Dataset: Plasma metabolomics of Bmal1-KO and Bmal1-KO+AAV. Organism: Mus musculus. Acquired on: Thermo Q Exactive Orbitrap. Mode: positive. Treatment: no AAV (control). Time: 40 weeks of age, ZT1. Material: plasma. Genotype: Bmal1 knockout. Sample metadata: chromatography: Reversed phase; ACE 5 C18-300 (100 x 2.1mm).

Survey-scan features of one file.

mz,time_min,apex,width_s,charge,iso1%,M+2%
353.878,0.78,2.2e5,2,-,-,-
181.058,0.78,2.1e5,3,-,-,-
355.875,0.78,2.0e5,2,-,-,-
239.958,0.78,1.7e5,2,-,-,-
440.844,0.78,1.6e5,2,-,-,-
247.058,0.78,1.6e5,3,-,-,-
449.059,0.78,1.6e5,1,-,-,-
310.055,0.78,1.5e5,2,-,-,-
424.870,0.78,1.4e5,2,-,-,-
436.882,0.78,1.2e5,1,-,-,-
338.904,0.78,1.2e5,2,-,-,-
417.097,0.78,1.1e5,1,-,-,-
218.830,0.78,1.0e5,2,-,-,-
210.967,0.79,4.4e5,1,-,-,-
228.812,0.79,3.4e5,2,-,-,-
116.891,0.79,2.6e5,3,-,-,-
337.904,0.79,2.5e5,2,-,-,-
158.875,0.79,1.9e5,2,-,-,-
126.895,0.79,1.4e5,2,-,-,-
100.917,0.79,1.3e5,5,-,-,-
396.895,0.79,1.3e5,2,-,-,-
174.848,0.79,1.3e5,2,-,-,-
170.970,0.79,1.3e5,3,-,-,-
124.897,0.79,1.3e5,2,-,-,-
304.742,0.79,1.2e5,2,-,-,-
438.847,0.79,1.1e5,2,-,-,-
498.802,0.79,1.0e5,2,-,-,-
468.140,0.79,8.4e5,1,1,18,-
258.817,0.79,7.6e5,4,-,-,-
170.854,0.79,6.4e5,2,-,-,-
170.042,0.79,4.9e5,2,-,-,-
494.841,0.79,3.8e5,2,-,-,-
271.070,0.79,3.2e5,1,-,-,-
446.669,0.79,3.1e5,2,-,-,-
142.900,0.79,2.8e5,3,-,-,-
142.977,0.79,2.6e5,2,-,-,-
508.818,0.79,2.0e5,2,-,-,-
232.807,0.79,1.5e5,2,-,-,-
483.118,0.79,1.4e5,1,-,-,-
182.000,0.79,1.2e5,3,-,-,-
244.026,0.79,1.2e5,1,-,-,-
341.898,0.79,1.1e5,1,-,-,-
398.860,0.79,1.1e5,1,-,-,-
434.886,0.79,1.0e5,1,-,-,-
306.739,0.79,1.0e5,2,-,-,-
357.873,0.79,9.9e4,1,-,-,-
140.980,0.79,7.7e5,2,-,-,-
274.791,0.79,7.3e5,2,-,-,-
189.134,0.79,6.6e5,2,-,-,-
288.768,0.79,6.0e5,3,-,-,-
330.752,0.79,5.6e5,2,-,-,-
484.114,0.79,4.7e5,1,1,18,-
286.770,0.79,4.2e5,2,-,-,-
230.809,0.79,3.8e5,2,-,-,-
328.755,0.79,3.6e5,2,-,-,-
290.765,0.79,3.5e5,2,-,-,-
406.682,0.79,3.2e5,2,-,-,-
510.815,0.79,2.8e5,2,-,-,-
132.102,0.79,2.8e5,2,-,-,-
312.781,0.79,2.6e5,4,-,-,-
496.838,0.79,2.5e5,2,-,-,-
346.726,0.79,2.4e5,2,-,-,-
492.844,0.79,2.4e5,2,-,-,-
467.143,0.79,2.1e5,1,-,-,-
512.813,0.79,2.0e5,2,-,-,-
462.643,0.79,1.9e5,2,-,-,-
370.739,0.79,1.8e5,2,-,-,-
306.087,0.79,1.8e5,1,-,-,-
165.925,0.79,1.8e5,2,-,-,-
402.687,0.79,1.7e5,2,-,-,-
194.995,0.79,1.4e5,2,-,-,-
217.067,0.79,1.3e5,4,-,-,-
287.937,0.79,1.3e5,2,-,-,-
340.047,0.79,1.3e5,2,-,-,-
376.731,0.79,1.2e5,2,-,-,-
422.655,0.79,1.2e5,2,-,-,-
466.637,0.79,1.1e5,2,-,-,-
209.003,0.79,1.1e5,3,-,-,-
181.899,0.79,1.1e5,2,-,-,-
420.658,0.79,1.1e5,2,-,-,-
274.088,0.79,1.0e5,2,-,-,-
388.710,0.80,6.1e5,2,-,-,-
390.708,0.80,4.6e5,2,-,-,-
122.027,0.80,4.4e5,3,-,-,-
314.778,0.80,4.2e5,4,-,-,-
338.050,0.80,4.0e5,2,-,-,-
332.749,0.80,4.0e5,2,-,-,-
192.024,0.80,3.6e5,2,-,-,-
372.736,0.80,3.4e5,3,-,-,-
316.775,0.80,3.2e5,3,-,-,-
448.666,0.80,2.9e5,2,-,-,-
386.713,0.80,2.6e5,2,-,-,-
123.940,0.80,2.6e5,2,-,-,-
374.734,0.80,2.4e5,3,-,-,-
392.705,0.80,2.3e5,3,-,-,-
348.723,0.80,2.2e5,2,-,-,-
464.640,0.80,2.0e5,2,-,-,-
450.663,0.80,1.9e5,2,-,-,-
276.788,0.80,1.8e5,2,-,-,-
344.728,0.80,1.8e5,2,-,-,-
78.067,0.80,1.8e5,2,-,-,-
271.964,0.80,1.7e5,2,-,-,-
408.679,0.80,1.7e5,2,-,-,-
430.695,0.80,1.6e5,3,-,-,-
102.092,0.80,1.6e5,5,-,-,-
354.024,0.80,1.6e5,2,-,-,-
432.692,0.80,1.6e5,3,-,-,-
207.998,0.80,1.6e5,2,-,-,-
504.628,0.80,1.5e5,2,-,-,-
506.625,0.80,1.4e5,3,-,-,-
334.746,0.80,1.3e5,3,-,-,-
297.815,0.80,1.3e5,2,-,-,-
169.095,0.80,1.2e5,6,-,-,-
223.883,0.80,1.2e5,2,-,-,-
524.595,0.80,1.1e5,1,-,-,-
292.762,0.80,1.1e5,3,-,-,-
302.745,0.80,1.0e5,2,-,-,-
154.133,0.80,4.3e5,2,-,-,-
107.967,0.80,3.6e5,2,-,-,-
404.684,0.80,3.2e5,2,-,-,-
119.034,0.80,2.6e5,4,-,-,-
110.029,0.80,1.8e5,2,-,-,-
260.052,0.80,1.6e5,2,-,-,-
139.914,0.80,1.3e5,2,-,-,-
444.672,0.80,1.3e5,2,-,-,-
522.598,0.80,1.3e5,2,-,-,-
520.602,0.80,1.2e5,1,-,-,-
229.979,0.80,1.1e5,2,-,-,-
396.008,0.80,1.1e5,2,-,-,-
434.689,0.80,1.1e5,3,-,-,-
179.018,0.80,1.0e5,2,-,-,-
299.812,0.80,1.0e5,2,-,-,-
239.050,0.80,1.9e5,3,-,-,-
104.992,0.80,1.5e5,2,-,-,-
303.085,0.80,1.3e5,1,-,-,-
192.123,0.80,9.5e4,2,-,-,-
564.583,0.80,9.4e4,1,-,-,-
188.035,0.81,5.3e5,3,1,13,-
126.052,0.81,3.7e5,2,-,-,-
172.094,0.81,2.9e5,2,-,-,-
271.039,0.81,2.4e5,2,-,-,-
204.009,0.81,2.3e5,2,-,-,-
241.007,0.81,2.1e5,2,-,-,-
282.822,0.81,1.5e5,2,-,-,-
527.829,0.81,1.5e5,2,-,-,-
508.621,0.81,1.2e5,2,-,-,-
135.003,0.81,1.1e5,2,-,-,-
198.938,0.81,1.1e5,3,-,-,-
225.990,0.81,1.1e5,2,-,-,-
287.012,0.81,1.0e5,2,-,-,-
84.025,0.81,7.3e5,3,-,-,-
293.998,0.81,5.5e5,2,-,-,-
84.019,0.81,4.6e5,3,-,-,-
351.957,0.81,4.0e5,2,-,-,-
220.996,0.81,3.3e5,3,-,-,-
411.912,0.81,2.9e5,2,-,-,-
252.014,0.81,2.3e5,2,-,-,-
238.841,0.81,1.7e5,2,-,-,-
469.871,0.81,1.6e5,2,-,-,-
178.107,0.81,1.4e5,3,-,-,-
280.826,0.81,1.3e5,2,-,-,-
328.998,0.81,1.3e5,3,-,-,-
165.013,0.81,1.3e5,2,-,-,-
248.870,0.81,1.1e5,1,-,-,-
309.972,0.81,1.1e5,2,-,-,-
174.991,0.81,1.1e5,2,-,-,-
367.931,0.81,1.0e5,2,-,-,-
210.887,0.81,1.0e5,2,-,-,-
511.855,0.81,9.8e4,2,-,-,-
216.922,0.81,7.8e5,2,-,-,-
232.896,0.81,5.5e5,2,-,-,-
222.867,0.81,5.4e5,2,-,-,-
148.935,0.81,4.5e5,2,-,-,-
393.941,0.81,2.5e5,2,-,-,-
226.951,0.81,2.4e5,2,-,-,-
189.046,0.81,2.4e5,3,-,-,-
264.851,0.81,2.2e5,2,-,-,-
234.893,0.81,2.0e5,2,-,-,-
288.053,0.81,1.9e5,2,-,-,-
122.924,0.81,1.7e5,2,-,-,-
242.925,0.81,1.3e5,1,-,-,-
181.050,0.81,9.6e4,1,-,-,-
425.889,0.81,9.6e4,2,-,-,-
278.024,0.82,9.2e5,2,1,7,37
206.893,0.82,7.7e5,3,-,-,-
208.890,0.82,5.3e5,2,-,-,-
335.983,0.82,4.9e5,2,-,-,-
224.864,0.82,3.9e5,2,-,-,-
106.951,0.82,2.8e5,2,-,-,-
218.919,0.82,2.5e5,2,-,-,-
205.024,0.82,2.2e5,2,-,-,-
346.012,0.82,1.8e5,2,-,-,-
150.932,0.82,1.7e5,2,-,-,-
395.161,0.82,1.4e5,2,-,-,-
196.982,0.82,1.4e5,3,-,-,-
417.143,0.82,1.4e5,1,-,-,-
240.838,0.82,1.3e5,2,-,-,-
100.994,0.82,1.2e5,3,-,-,-
130.097,0.82,1.1e5,3,-,-,-
164.909,0.82,1.0e5,2,-,-,-
